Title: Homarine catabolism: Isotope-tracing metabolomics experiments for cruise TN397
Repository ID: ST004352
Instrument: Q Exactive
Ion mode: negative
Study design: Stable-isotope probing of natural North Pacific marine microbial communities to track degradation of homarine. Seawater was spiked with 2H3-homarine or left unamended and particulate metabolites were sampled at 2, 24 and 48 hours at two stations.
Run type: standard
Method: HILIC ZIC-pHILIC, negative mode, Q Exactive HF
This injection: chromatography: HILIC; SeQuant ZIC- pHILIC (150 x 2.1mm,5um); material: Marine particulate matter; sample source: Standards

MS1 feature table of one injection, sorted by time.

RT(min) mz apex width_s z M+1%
3.87 125.0712 1.3e5 25 - -
3.87 147.0305 1.2e5 10 - -
3.87 115.0503 1.2e5 21 - -
3.87 241.0847 1.1e5 11 - -
3.87 96.0193 1.1e5 7 - -
3.87 166.9981 1.0e5 10 - -
3.87 169.0137 1.0e5 12 - -
3.87 201.0889 1.0e5 25 - -
3.87 100.0030 9.7e4 19 - -
3.87 96.0445 9.5e4 45 - -
3.87 128.0345 9.1e4 12 - -
3.87 114.9353 8.3e4 37 - -
3.87 132.0195 8.1e4 21 - -
3.87 159.0306 7.2e4 26 - -
3.87 176.0937 7.2e4 18 - -
3.87 107.0129 6.9e4 6 - -
3.87 227.1298 4.9e4 29 - -
3.89 151.0030 2.0e5 8 - -
3.89 142.0403 1.1e5 32 - -
3.89 169.0515 8.9e4 55 - -
3.89 157.0117 6.3e4 19 - -
3.90 108.9953 3.8e5 3 - -
3.90 189.0890 5.2e4 6 - -
3.92 83.0433 7.3e4 7 - -
3.93 87.0189 7.9e4 141 - -
3.93 218.1048 6.2e4 9 - -
3.95 71.0127 6.5e4 11 - -
3.96 76.0029 1.5e5 34 - -
3.96 243.1005 8.8e4 7 - -
3.96 112.0145 5.7e4 6 - -
3.98 175.0620 4.5e5 11 - -
3.98 186.0781 4.3e5 21 1 11
3.98 99.0190 4.2e5 37 - -
3.98 146.0716 3.9e5 10 - -
3.98 149.0461 3.9e5 5 - -
3.98 116.0245 3.6e5 10 - -
3.98 189.0779 3.4e5 17 - -
3.98 84.0192 3.2e5 4 - -
3.98 173.0827 3.1e5 13 - -
3.98 144.0559 3.0e5 9 - -
